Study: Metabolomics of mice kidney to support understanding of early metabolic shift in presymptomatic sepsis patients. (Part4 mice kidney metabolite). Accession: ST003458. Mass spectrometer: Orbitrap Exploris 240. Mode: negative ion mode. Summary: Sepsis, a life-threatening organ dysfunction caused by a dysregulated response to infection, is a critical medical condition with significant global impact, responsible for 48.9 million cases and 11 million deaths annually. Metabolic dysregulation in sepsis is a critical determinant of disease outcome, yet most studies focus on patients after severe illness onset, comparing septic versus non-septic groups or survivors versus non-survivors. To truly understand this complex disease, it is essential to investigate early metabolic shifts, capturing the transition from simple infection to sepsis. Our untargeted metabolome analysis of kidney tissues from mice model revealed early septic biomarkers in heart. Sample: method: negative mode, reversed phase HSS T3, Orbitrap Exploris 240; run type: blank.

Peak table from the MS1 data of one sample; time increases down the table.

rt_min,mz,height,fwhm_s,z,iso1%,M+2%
10.95,407.879,2.8e4,12,-,-,-
10.95,392.869,2.6e4,7,-,-,-
10.95,454.135,2.6e4,6,-,-,-
10.96,350.858,4.4e4,7,-,-,-
10.96,172.909,3.8e4,32,-,-,-
10.96,155.897,3.1e4,7,-,-,-
10.96,488.779,3.1e4,13,-,-,-
10.96,396.877,2.6e4,5,-,-,-
10.96,119.033,2.5e4,9,-,-,-
10.96,228.897,2.4e4,11,-,-,-
10.97,747.691,5.3e4,108,-,-,-
10.97,173.876,3.5e4,35,-,-,-
10.97,308.864,3.5e4,27,-,-,-
10.97,417.848,3.2e4,5,-,-,-
10.97,211.925,2.8e4,24,-,-,-
10.98,474.780,2.9e4,29,-,-,-
10.98,100.953,2.7e4,11,-,-,-
10.98,728.812,2.6e4,14,-,-,-
10.99,645.389,3.1e4,4,-,-,-
10.99,251.852,3.0e4,9,-,-,-
10.99,344.864,2.4e4,10,-,-,-
11.00,136.984,5.2e4,77,-,-,-
11.00,175.942,4.7e4,127,-,-,-
11.00,130.984,4.0e4,28,-,-,-
11.00,102.942,3.6e4,20,-,-,-
11.00,293.179,3.4e4,9,-,-,-
11.00,500.784,3.3e4,9,-,-,-
11.00,191.946,3.0e4,11,-,-,-
11.00,166.994,3.0e4,11,-,-,-
11.00,591.762,2.8e4,5,-,-,-
11.01,223.902,1.1e5,15,-,-,-
11.01,276.896,3.0e4,13,-,-,-
11.01,355.849,3.0e4,11,-,-,-
11.01,744.784,2.7e4,4,-,-,-
11.02,518.831,3.2e4,5,-,-,-
11.02,321.872,3.0e4,12,-,-,-
11.03,209.919,3.8e4,5,-,-,-
11.03,75.009,3.1e4,5,-,-,-
11.03,482.811,3.0e4,11,-,-,-
11.03,414.851,3.0e4,3,-,-,-
11.03,657.717,2.8e4,14,-,-,-
11.03,556.719,2.7e4,12,-,-,-
11.03,766.695,2.4e4,5,-,-,-
11.04,325.906,3.7e4,26,-,-,-
11.04,594.837,3.7e4,11,-,-,-
11.04,778.709,3.3e4,5,-,-,-
11.04,343.893,2.6e4,12,-,-,-
11.04,159.947,2.5e4,5,-,-,-
11.06,271.228,3.8e4,5,-,-,-
11.06,793.690,3.6e4,19,-,-,-
11.06,154.974,3.1e4,3,-,-,-
11.07,561.865,4.4e4,12,-,-,-
11.07,290.890,3.5e4,33,-,-,-
11.07,181.907,3.3e4,3,-,-,-
11.07,319.890,2.6e4,10,-,-,-
11.07,384.874,2.4e4,7,-,-,-
11.08,224.909,3.3e4,22,-,-,-
11.08,624.707,3.1e4,14,-,-,-
11.08,602.765,2.7e4,7,-,-,-
11.08,203.844,2.4e4,5,-,-,-
11.09,573.789,5.6e4,26,-,-,-
11.09,327.831,4.2e4,53,-,-,-
11.09,754.740,3.6e4,30,-,-,-
11.09,318.798,3.0e4,24,-,-,-
11.09,455.786,2.8e4,9,-,-,-
11.10,654.806,4.4e4,62,-,-,-
11.10,324.835,4.0e4,25,-,-,-
11.10,186.853,3.6e4,48,-,-,-
11.11,256.867,3.6e4,57,-,-,-
11.11,630.764,2.9e4,6,-,-,-
11.12,738.767,4.3e4,60,-,-,-
11.12,151.884,3.8e4,18,-,-,-
11.12,189.940,3.4e4,10,-,-,-
11.12,355.849,3.0e4,9,-,-,-
11.13,262.858,3.8e4,45,-,-,-
11.13,349.903,3.3e4,16,-,-,-
11.13,141.936,3.1e4,10,-,-,-
11.14,172.894,3.3e4,7,-,-,-
11.14,330.899,3.0e4,7,-,-,-
11.14,517.779,2.9e4,10,-,-,-
11.14,206.979,2.6e4,7,-,-,-
11.15,498.849,3.3e4,5,-,-,-
11.15,101.981,3.1e4,12,-,-,-
11.16,157.863,4.1e4,20,-,-,-
11.16,257.920,3.8e4,60,-,-,-
11.16,232.840,3.4e4,18,-,-,-
11.16,367.877,2.9e4,21,-,-,-
11.16,251.852,2.5e4,9,-,-,-
11.18,476.830,5.6e4,45,-,-,-
11.18,288.936,4.3e4,32,-,-,-
11.18,266.896,3.8e4,69,-,-,-
11.18,170.833,2.9e4,13,-,-,-
11.18,177.952,2.7e4,5,-,-,-
11.18,591.761,2.6e4,8,-,-,-
11.19,104.929,4.8e4,117,-,-,-
11.19,494.816,3.0e4,3,-,-,-
11.19,454.135,3.0e4,12,-,-,-
11.20,251.938,3.4e4,34,-,-,-
11.21,339.807,4.3e4,51,-,-,-
11.21,524.775,4.2e4,55,-,-,-
